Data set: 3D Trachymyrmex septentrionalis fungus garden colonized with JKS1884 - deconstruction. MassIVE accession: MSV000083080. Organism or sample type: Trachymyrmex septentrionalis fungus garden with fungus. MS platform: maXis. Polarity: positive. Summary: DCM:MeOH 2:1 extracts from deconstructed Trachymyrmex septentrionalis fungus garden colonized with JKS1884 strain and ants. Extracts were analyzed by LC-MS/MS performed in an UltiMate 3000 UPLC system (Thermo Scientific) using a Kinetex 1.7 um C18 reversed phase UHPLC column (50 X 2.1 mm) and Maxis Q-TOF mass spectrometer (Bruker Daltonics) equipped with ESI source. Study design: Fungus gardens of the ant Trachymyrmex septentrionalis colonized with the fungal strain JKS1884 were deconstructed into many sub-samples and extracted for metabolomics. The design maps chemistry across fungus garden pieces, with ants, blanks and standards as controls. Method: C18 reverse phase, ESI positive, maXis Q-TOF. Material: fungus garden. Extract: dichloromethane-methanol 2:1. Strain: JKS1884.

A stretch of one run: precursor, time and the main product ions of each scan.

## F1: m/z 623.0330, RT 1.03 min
623.0333, 976
559.0249, 49
558.0193, 332
541.0153, 133
540.0088, 1000
478.9897, 56
477.9926, 409
475.9969, 208
457.9851, 62
455.9914, 201
415.9716, 142
413.9799, 125
395.9697, 41
393.9728, 200
373.9684, 48
353.9572, 41
351.9626, 83
333.9510, 43
331.9568, 117
289.9421, 63
287.9481, 39
269.9387, 50
204.9780, 42
125.9924, 43

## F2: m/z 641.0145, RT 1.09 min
622.0195, 171
603.0782, 256
603.0387, 112
602.8523, 118
602.1425, 130
602.0444, 1000
602.0090, 876
601.9247, 278
601.8590, 130
517.9686, 150
517.9073, 185
475.9963, 146
471.0649, 114
455.9630, 148
441.0395, 136
420.1482, 120
386.0674, 110
373.1067, 106
352.0283, 142
351.0598, 136
346.4189, 106
339.1074, 108
294.0115, 106
266.1213, 106
229.1074, 110

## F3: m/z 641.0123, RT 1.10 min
638.9702, 63
616.2274, 38
605.2656, 38
603.0273, 78
602.9395, 42
602.8369, 39
602.0184, 1000
601.8914, 44
582.0299, 83
581.9883, 39
539.9969, 68
537.9601, 52
481.1149, 38
451.0277, 40
397.0121, 42
378.1153, 42
307.1930, 53
183.9869, 42
125.9963, 49

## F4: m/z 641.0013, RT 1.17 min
641.0040, 311
639.3644, 52
603.0320, 153
602.0264, 1000
582.0288, 133
540.0594, 51
540.0078, 77
538.0198, 60
518.9922, 57
478.2909, 44
456.8330, 52
394.0605, 64
371.9613, 53
367.0386, 60
358.2296, 44
343.1322, 52
270.0033, 60
239.0957, 57
187.0715, 52

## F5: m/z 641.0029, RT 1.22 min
640.9994, 81
637.9727, 79
622.0355, 71
604.0416, 74
603.0139, 106
602.0206, 1000
582.0133, 92
581.9633, 51
562.0108, 38
542.0361, 33
540.9768, 34
539.9941, 101
521.0206, 33
518.0046, 37
455.9944, 48
441.3012, 42
424.9103, 40
409.1231, 48
393.9555, 33
370.0398, 33
356.2095, 33
320.0029, 39
307.9877, 42
304.0307, 43
299.0504, 38
253.1152, 34

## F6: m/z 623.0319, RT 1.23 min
623.0331, 932
559.0190, 47
558.0167, 337
541.0107, 112
540.0071, 1000
478.9896, 55
477.9892, 399
475.9944, 229
457.9835, 67
455.9884, 220
415.9747, 155
413.9779, 135
395.9674, 43
393.9708, 232
373.9637, 47
353.9541, 47
351.9598, 98
331.9541, 130
329.9584, 38
291.9398, 51
290.9277, 48
289.9434, 72
269.9363, 42

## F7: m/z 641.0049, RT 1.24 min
641.0087, 112
605.2714, 39
603.0375, 113
603.0019, 78
602.0289, 1000
601.9396, 63
582.0086, 66
580.0503, 54
520.0192, 62
517.9362, 36
488.9151, 42
457.9872, 47
455.9456, 63
328.6825, 43
318.1939, 39
221.0288, 43
121.0501, 41

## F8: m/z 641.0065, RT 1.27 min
641.0063, 77
622.0186, 65
603.0249, 100
602.9796, 73
602.9211, 64
602.0344, 1000
583.0013, 80
582.0243, 315
542.0148, 58
539.9764, 65
539.0615, 59
520.0070, 71
518.9979, 68
518.0126, 105
455.9971, 88
453.9779, 60
413.9745, 60
376.2406, 56
322.8704, 59
310.9011, 70
201.1266, 72

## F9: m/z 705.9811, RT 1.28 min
705.9890, 385
685.9620, 174
677.9708, 51
645.9988, 60
645.0209, 127
644.0046, 1000
602.0317, 244
601.9562, 52
600.8224, 49
547.9702, 60
477.9971, 52
450.9604, 54
445.0632, 52
423.0936, 55
391.0878, 52
347.0143, 54
337.9136, 53
308.9540, 57
289.0741, 56
272.9720, 50
223.0132, 71
186.9637, 62

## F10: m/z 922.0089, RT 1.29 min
922.0092, 1000
760.0143, 57
725.0288, 79
689.5089, 78
677.9789, 68
622.0189, 96
539.5350, 56
518.0497, 63
459.1222, 52
440.0289, 64
341.0192, 60
337.2094, 55
299.1032, 79
222.0735, 53
166.0782, 54
137.0964, 71

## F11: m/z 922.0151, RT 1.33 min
922.0098, 1000
748.9445, 47
646.5563, 47
624.8315, 65
622.0336, 138
440.0778, 55
413.5036, 48
378.9942, 50
362.1602, 66
309.1241, 68
301.1105, 48
301.0735, 55
300.0468, 50
297.1646, 46
292.0326, 50
257.0647, 44
231.1676, 47
185.0241, 44

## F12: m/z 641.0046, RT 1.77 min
640.9965, 160
637.9786, 57
603.0140, 158
602.0251, 1000
583.0293, 63
562.0349, 78
540.0085, 66
526.2852, 54
518.0239, 110
501.2340, 76
422.1060, 57
413.9744, 96
411.9911, 55
381.1738, 67
371.9829, 66
357.2297, 88
314.2116, 57
309.0958, 58
205.0961, 68
198.0697, 67
169.9732, 53

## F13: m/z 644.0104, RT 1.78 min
644.0124, 1000
640.9487, 71
640.0136, 89
637.9844, 59
619.9483, 63
604.0226, 57
603.0297, 160
602.0276, 846
597.9579, 82
582.0552, 53
582.0121, 121
538.0231, 58
522.0110, 76
518.0059, 79
435.9718, 58
395.9616, 61
393.9684, 117
329.9521, 57
324.2353, 82
321.0738, 63
304.0514, 69
298.9857, 53
290.0094, 68
289.9837, 52
206.9637, 57
167.0175, 67
145.0165, 77
130.0548, 59

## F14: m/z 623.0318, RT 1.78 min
623.0334, 942
558.0193, 340
541.0108, 121
540.0066, 1000
478.9867, 52
477.9896, 395
475.9943, 240
457.9832, 69
455.9868, 191
415.9740, 146
413.9783, 142
395.9712, 38
393.9715, 227
373.9645, 51
353.9576, 43
351.9601, 98
331.9550, 125
329.9576, 40
311.9445, 37
291.9397, 41
290.9268, 53
289.9446, 75
287.9471, 39
269.9359, 41

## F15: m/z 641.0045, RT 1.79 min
641.0017, 263
619.9615, 41
603.0548, 253
603.0130, 153
602.0197, 1000
599.9618, 49
582.3984, 47
582.0301, 49
558.0049, 47
541.0058, 94
540.0079, 138
539.9229, 46
535.9299, 42
517.9825, 63
456.0109, 68
332.9441, 54
291.9644, 42

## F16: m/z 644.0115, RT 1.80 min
644.0130, 1000
641.0159, 72
637.9897, 59
622.0208, 63
604.0308, 64
602.0248, 889
583.0092, 60
582.9499, 48
582.0118, 134
579.9600, 47
572.9779, 56
562.0173, 51
540.0098, 83
538.0026, 63
522.0034, 76
503.0144, 53
501.9862, 67
479.0046, 52
455.9956, 61
453.9864, 54
352.9395, 50
332.9339, 53
331.0754, 56
309.9434, 50
300.9872, 64
290.0646, 56
268.9475, 52
240.9269, 51

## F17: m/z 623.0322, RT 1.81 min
623.0334, 1000
558.0206, 308
541.0129, 116
540.0088, 980
478.9878, 44
477.9935, 406
475.9988, 209
457.9854, 57
455.9911, 188
415.9756, 170
413.9798, 138
395.9731, 40
393.9749, 219
373.9692, 38
353.9590, 42
351.9629, 92
333.9537, 38
331.9588, 123
290.9315, 39
289.9471, 69

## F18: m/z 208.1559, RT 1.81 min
188.9762, 62
182.0787, 63
176.9804, 57
175.1192, 1000
173.1300, 65
168.9543, 62
160.0891, 77
158.0936, 72
149.0565, 80
144.0925, 62
130.0962, 67
116.0735, 111
109.1011, 91
107.0907, 65
105.0721, 137
101.1089, 55
100.1152, 667

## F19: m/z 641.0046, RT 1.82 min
603.0297, 293
602.0213, 1000
599.5566, 50
582.0444, 78
582.0222, 70
541.0217, 54
540.0016, 143
520.0021, 56
517.9955, 97
479.9680, 46
477.9482, 53
436.9784, 54
408.1250, 51
358.0145, 51
313.9934, 46
284.0868, 49

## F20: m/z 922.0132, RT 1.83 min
922.0220, 1000
807.1363, 56
705.9843, 70
677.9797, 48
645.2918, 52
622.0275, 102
576.4442, 57
521.4120, 77
401.0620, 49
316.0410, 47
280.9391, 60
273.0779, 50
269.0384, 50
205.0405, 53
171.1148, 51

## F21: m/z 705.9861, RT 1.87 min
705.9819, 441
685.9325, 78
677.9888, 64
646.0098, 84
645.9614, 53
645.0086, 186
644.0011, 1000
633.2112, 57
603.0181, 94
602.0215, 324
582.0128, 133
493.9355, 53
459.1353, 61
437.9924, 56
337.2056, 50
333.9480, 65
327.0056, 57
210.0718, 54
196.0230, 77

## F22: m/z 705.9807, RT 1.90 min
705.9836, 473
704.0138, 40
685.9968, 49
685.9284, 36
681.9186, 38
645.0098, 103
644.0160, 1000
622.0358, 60
602.0210, 388
589.0499, 42
588.2420, 38
582.0150, 210
557.0040, 44
513.9180, 41
478.0043, 40
435.9818, 46
357.2378, 53
331.9800, 39
302.7362, 36
255.0937, 59
209.0766, 47

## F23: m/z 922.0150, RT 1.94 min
922.0181, 1000
875.0798, 58
790.0046, 72
723.9676, 56
684.8823, 60
644.0292, 98
623.0421, 59
622.0477, 142
575.9362, 65
414.0331, 74
389.2163, 86
355.1679, 72
317.9011, 55
305.1319, 55
282.0447, 123
273.0788, 71
260.9519, 68
253.1260, 70
136.0770, 62

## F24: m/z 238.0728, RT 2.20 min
221.1992, 70
193.0694, 438
192.0688, 1000
184.9760, 64
176.0456, 66
163.0450, 75
157.1035, 53
151.0398, 156
150.0305, 51
147.0397, 85
140.0679, 79
123.0442, 171
122.0654, 50
121.0365, 87

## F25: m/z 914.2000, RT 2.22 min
872.7104, 61
855.9569, 74
729.1948, 57
722.0415, 53
645.0122, 94
644.0199, 348
558.0255, 71
443.0774, 61
439.0817, 50
326.0555, 107
312.1825, 61
295.1791, 63
295.1487, 60
294.1753, 353
293.1714, 1000
292.1570, 77
291.1547, 183
289.1400, 71
286.9315, 51
274.0750, 54
273.1510, 60

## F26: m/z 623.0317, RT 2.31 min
623.0330, 970
559.0190, 46
558.0167, 332
541.0090, 116
540.0060, 1000
478.9863, 46
477.9904, 371
475.9927, 237
457.9844, 67
455.9854, 209
415.9709, 130
413.9755, 148
395.9649, 45
393.9696, 238
373.9628, 49
353.9520, 52
351.9599, 83
333.9470, 36
331.9531, 119
329.9562, 41
311.9462, 38
291.9386, 39
290.9253, 43
289.9422, 74
287.9481, 44
269.9360, 39

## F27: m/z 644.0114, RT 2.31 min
644.0102, 722
641.9955, 93
641.5224, 70
639.9791, 65
603.0431, 129
602.0216, 1000
582.0100, 105
519.0093, 58
517.9540, 86
507.9412, 54
479.9867, 64
457.9927, 105
455.9824, 63
429.7370, 82
415.9925, 66
401.1106, 58
392.1935, 63
392.0616, 71
368.9603, 65
339.1120, 64
312.0069, 60
310.0209, 52
292.9865, 65
290.9888, 76
290.1127, 60
250.0824, 60
208.0253, 72

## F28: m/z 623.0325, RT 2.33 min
623.0312, 859
559.0182, 44
558.0158, 341
541.0095, 116
540.0056, 1000
478.9855, 48
477.9885, 346
475.9930, 235
457.9836, 70
455.9871, 215
415.9716, 156
413.9764, 168
395.9684, 44
393.9698, 237
373.9624, 47
353.9530, 39
351.9596, 93
333.9501, 38
331.9523, 123
329.9582, 46
311.9479, 37
291.9364, 42
290.9276, 48
289.9417, 75
287.9461, 47
269.9358, 51
125.9921, 39

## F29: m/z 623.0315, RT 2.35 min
623.0338, 1000
559.0209, 40
558.0179, 324
541.0126, 123
540.0079, 969
478.9877, 44
477.9904, 425
475.9943, 243
457.9833, 68
455.9882, 204
415.9737, 142
413.9774, 135
395.9659, 42
393.9710, 220
353.9554, 49
351.9617, 95
331.9549, 108
329.9568, 38
290.9265, 41
289.9439, 64
287.9485, 47
269.9373, 43

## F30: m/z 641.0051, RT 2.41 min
639.1731, 58
638.0219, 56
622.0269, 81
604.0308, 72
603.0206, 177
602.0239, 1000
601.9662, 96
583.0219, 67
565.0969, 73
562.0095, 103
558.0231, 66
539.9871, 86
520.0010, 62
518.0037, 60
477.9926, 79
472.8024, 58
455.9999, 60
393.9644, 60
331.0020, 56
314.1010, 77
313.1198, 99
301.0710, 281
297.0822, 72
203.0108, 82
144.0119, 69

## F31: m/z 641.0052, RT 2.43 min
638.3018, 57
630.9946, 84
620.0228, 57
602.0270, 1000
601.9559, 114
582.0244, 118
501.1270, 56
489.1573, 55
487.1298, 74
479.0624, 57
477.8005, 58
455.9783, 71
435.0817, 54
431.0662, 70
376.0749, 59
361.2167, 62
359.1487, 68
355.1517, 110
340.2283, 56
331.2288, 90
305.1455, 56
287.9188, 59
274.0260, 59
269.1102, 66
265.1126, 78
227.1335, 73
187.1035, 56
184.1127, 63

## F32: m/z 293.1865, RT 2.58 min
291.1532, 45
284.1819, 51
249.1219, 28
229.1270, 30
228.1194, 50
203.1112, 91
202.1079, 1000
193.1399, 62
175.1196, 24
164.1301, 23
162.0722, 28
146.0560, 25
145.0503, 178
128.1037, 24
124.1300, 42
123.1182, 243
102.0945, 453
101.0220, 23
95.0888, 24

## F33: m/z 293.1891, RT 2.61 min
291.1609, 90
262.1244, 31
253.0636, 30
249.1202, 37
234.1641, 30
231.1434, 32
228.1233, 69
223.0547, 37
204.1086, 32
203.1106, 151
202.1802, 37
202.1072, 1000
193.1382, 116
193.0792, 47
191.0471, 28
184.1749, 46
173.1356, 36
162.0685, 35
146.0677, 30
145.0784, 28
145.0504, 317
128.1066, 99
123.1168, 282
111.1197, 29
105.0713, 58
104.0946, 32
102.0941, 483
99.0499, 47

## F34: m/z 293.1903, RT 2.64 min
291.1601, 59
284.1842, 109
273.1633, 52
273.0990, 64
244.0724, 52
228.1228, 93
211.0220, 56
210.0407, 49
203.1083, 164
203.0727, 65
202.1056, 1000
190.0432, 58
189.1218, 68
178.0564, 55
170.9984, 51
162.0718, 90
161.0569, 50
158.0737, 53
156.1024, 49
155.1142, 55
151.0728, 55
145.0515, 489
136.0782, 99
133.0611, 57
129.1157, 72
123.1179, 114
103.1030, 62
102.0915, 324

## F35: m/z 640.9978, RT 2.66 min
637.9889, 96
622.0235, 71
603.0242, 72
602.0194, 1000
601.9689, 143
597.9455, 73
589.2487, 72
583.0100, 87
582.0391, 70
557.3882, 68
553.1114, 65
537.1043, 67
521.9951, 120
477.9923, 68
463.0902, 77
410.2247, 77
394.9729, 77
369.1219, 85
362.1765, 77
301.0768, 84
259.0704, 72
254.9305, 73
251.1623, 72
248.0930, 139
229.1105, 73
225.9661, 66
208.0705, 75
198.0040, 64

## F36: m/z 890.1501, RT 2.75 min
622.0339, 22
270.1304, 153
269.1286, 1000
252.1214, 25
251.1182, 191
238.0850, 38
223.1218, 20
210.0892, 23
196.1024, 23
183.0933, 21
140.0701, 31
130.0653, 32

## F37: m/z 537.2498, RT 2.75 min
379.0711, 49
337.1572, 39
293.1726, 167
287.1517, 44
273.0943, 47
270.1303, 144
269.1294, 1000
268.0910, 57
259.1539, 46
253.1453, 52
252.1154, 40
251.1148, 370
249.0839, 43
241.1379, 62
238.0874, 66
236.0939, 44
224.1257, 55
223.1226, 210
213.1305, 39
210.0886, 50
204.0636, 40
199.1481, 41
194.1028, 57
158.0812, 39
143.0351, 39
137.0194, 48
131.0754, 38
108.0532, 49

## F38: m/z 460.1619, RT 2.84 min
313.1088, 98
295.1014, 168
277.0894, 167
263.1270, 106
259.0780, 100
252.1274, 76
249.0926, 208
246.1308, 79
245.1174, 211
235.1304, 118
235.0428, 178
231.0872, 86
227.1060, 161
222.0843, 102
221.0797, 1000
217.1248, 290
216.1259, 205
205.1147, 83
203.0717, 336
199.1127, 243
175.1184, 83
175.0740, 144
173.1290, 123
171.1195, 166
169.1065, 84
159.0822, 112
147.0800, 91
130.0527, 239

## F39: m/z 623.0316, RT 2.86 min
623.0317, 917
559.0181, 42
558.0158, 338
541.0092, 127
540.0055, 1000
478.9904, 52
477.9892, 385
475.9929, 234
457.9846, 55
455.9874, 205
415.9740, 138
413.9770, 142
395.9662, 48
393.9708, 237
373.9621, 50
353.9550, 49
351.9590, 85
333.9496, 40
331.9528, 110
329.9612, 34
311.9466, 35
309.9510, 37
291.9379, 36
290.9279, 40
289.9445, 78
287.9477, 47
269.9365, 45

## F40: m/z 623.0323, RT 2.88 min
623.0314, 980
559.0221, 42
558.0156, 374
541.0085, 135
540.0058, 1000
478.9877, 44
477.9890, 413
475.9937, 236
457.9840, 73
455.9867, 231
415.9723, 154
413.9768, 150
395.9681, 41
393.9708, 225
373.9669, 50
353.9565, 55
351.9601, 89
333.9473, 41
331.9533, 135
329.9602, 41
291.9377, 42
290.9275, 35
289.9432, 62
287.9467, 43
269.9361, 47

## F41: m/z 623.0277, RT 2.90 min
623.0301, 858
559.0193, 36
558.0143, 338
541.0075, 109
540.0032, 1000
478.9868, 39
477.9881, 416
475.9923, 219
457.9815, 69
455.9854, 214
415.9712, 146
413.9752, 170
395.9654, 49
393.9694, 207
373.9639, 41
353.9530, 47
352.9459, 32
351.9573, 84
349.9621, 34
333.9493, 36
331.9524, 122
329.9566, 47
309.9505, 35
291.9378, 41
290.9279, 43
289.9415, 68
287.9456, 40
269.9366, 44

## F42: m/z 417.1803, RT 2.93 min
260.1005, 37
259.0910, 181
258.0894, 1000
248.1150, 28
239.0914, 32
235.1166, 32
234.1131, 146
221.0918, 24
220.1002, 103
213.1244, 36
203.0701, 33
178.0494, 62
175.0843, 35
166.0590, 28
164.0305, 28

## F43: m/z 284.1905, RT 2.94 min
279.1103, 38
257.1516, 41
235.0778, 36
229.1238, 70
228.1209, 86
215.1319, 50
211.0477, 37
204.1537, 47
203.1108, 103
202.1075, 1000
201.1254, 56
189.0993, 56
183.1117, 53
178.0558, 45
177.0205, 45
173.1310, 42
164.1154, 42
163.1525, 57
157.0996, 49
147.0445, 43
145.1044, 66
145.0493, 277
123.1174, 115
123.0437, 36
119.0844, 50
111.0810, 41
109.0680, 37
104.0346, 49

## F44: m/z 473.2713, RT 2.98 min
455.2579, 32
401.1810, 32
373.6748, 27
315.0823, 37
277.1356, 35
261.1778, 37
261.1247, 38
260.1280, 33
260.0252, 28
234.1714, 31
233.1741, 95
233.1550, 156
230.0945, 39
217.1292, 27
216.1293, 98
214.1450, 107
214.1091, 55
213.1254, 1000
213.0573, 111
203.0382, 27
199.0993, 34
167.0891, 29
159.0775, 32
141.1155, 27
135.1259, 29
120.0801, 206
120.0518, 58
116.0598, 57

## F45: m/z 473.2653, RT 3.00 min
444.1706, 28
379.1649, 29
268.0713, 26
261.1332, 26
260.1157, 33
233.1725, 48
233.1512, 36
233.1113, 33
233.0537, 27
216.1185, 29
215.1345, 33
214.1269, 139
213.1249, 1000
213.0888, 192
213.0360, 45
204.0605, 33
203.0553, 28
197.1329, 28
195.1272, 30
167.0682, 27
164.0618, 28
146.0445, 33
135.0625, 31
120.0835, 46
116.0700, 186
102.0884, 40
99.0427, 31
98.0650, 27

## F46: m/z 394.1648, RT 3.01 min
394.1642, 47
335.1386, 45
332.1280, 48
331.1551, 110
331.1218, 125
331.0811, 47
263.0619, 136
236.0701, 55
235.0794, 173
232.1005, 56
219.0553, 156
218.0448, 1000
217.9924, 94
199.1481, 50
193.0918, 69
193.0675, 104
192.0684, 532
179.0688, 52
178.0513, 122
167.0502, 73
166.0864, 164
166.0534, 323
165.0935, 55
138.0899, 95
123.0415, 53
116.0760, 50
110.0250, 67
99.0437, 48

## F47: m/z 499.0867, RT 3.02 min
406.1457, 247
406.1125, 105
270.0898, 246
269.0887, 976
269.0292, 182
263.1068, 125
234.0745, 529
234.0271, 181
233.0087, 125
232.0224, 174
231.0256, 608
230.9741, 124
216.0687, 107
213.1365, 346
206.0650, 351
205.0683, 263
188.0577, 182
183.0412, 108
179.0595, 210
178.0688, 1000
177.0792, 290
177.0363, 103
169.0324, 113
163.0487, 187
159.0680, 104
152.0321, 102
150.0588, 167
141.0352, 155

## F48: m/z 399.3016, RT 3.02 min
397.1722, 77
384.1389, 71
308.1176, 70
237.1086, 102
230.0258, 73
227.1098, 87
218.0474, 107
218.0205, 101
217.1381, 103
213.1016, 71
208.0666, 1000
202.1666, 78
201.1703, 978
199.0787, 154
192.0684, 86
190.0561, 276
190.0199, 78
185.1116, 78
179.0539, 92
171.1470, 71
171.1243, 102
165.0935, 88
150.0597, 82
147.0871, 86
147.0672, 80
142.0858, 69
133.9765, 90
104.1124, 151

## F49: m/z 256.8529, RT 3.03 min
255.1404, 39
245.1654, 75
224.1723, 44
215.0858, 161
214.0779, 1000
212.0686, 46
209.0672, 36
203.1186, 51
202.1117, 408
202.0813, 101
194.1623, 37
184.1804, 107
180.9761, 44
174.0816, 38
165.0965, 35
164.0783, 37
163.0794, 42
157.1098, 42
149.0780, 35
145.0611, 141
145.0259, 48
144.0883, 44
143.1014, 37
128.1087, 55
123.1194, 144
109.0919, 40
107.0891, 36
102.0937, 252

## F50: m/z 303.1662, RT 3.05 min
301.1992, 240
257.0873, 41
251.1154, 44
250.1068, 52
249.1042, 73
244.1363, 58
240.1185, 49
236.1004, 41
228.0768, 58
227.1418, 44
218.0456, 43
217.1206, 49
215.1406, 235
203.1096, 48
202.1128, 113
201.0548, 48
199.0715, 75
197.1301, 42
195.1124, 47
188.1496, 158
187.1448, 1000
185.1012, 48
169.1355, 93
168.0732, 44
144.1250, 57
143.1208, 66
130.0522, 115
120.0840, 136

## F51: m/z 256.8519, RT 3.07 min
214.0742, 203
212.0499, 64
207.0647, 63
203.1120, 258
202.1081, 689
193.0928, 69
193.0335, 75
187.1096, 68
187.0827, 65
184.1744, 100
175.1137, 65
165.1175, 72
165.0936, 106
146.9837, 72
145.0525, 279
142.0820, 68
140.0719, 90
135.1163, 107
133.0989, 65
130.0913, 64
124.1227, 210
123.1203, 335
120.0824, 89
117.0864, 118
114.0899, 73
107.0870, 76
103.0922, 204
102.0932, 1000
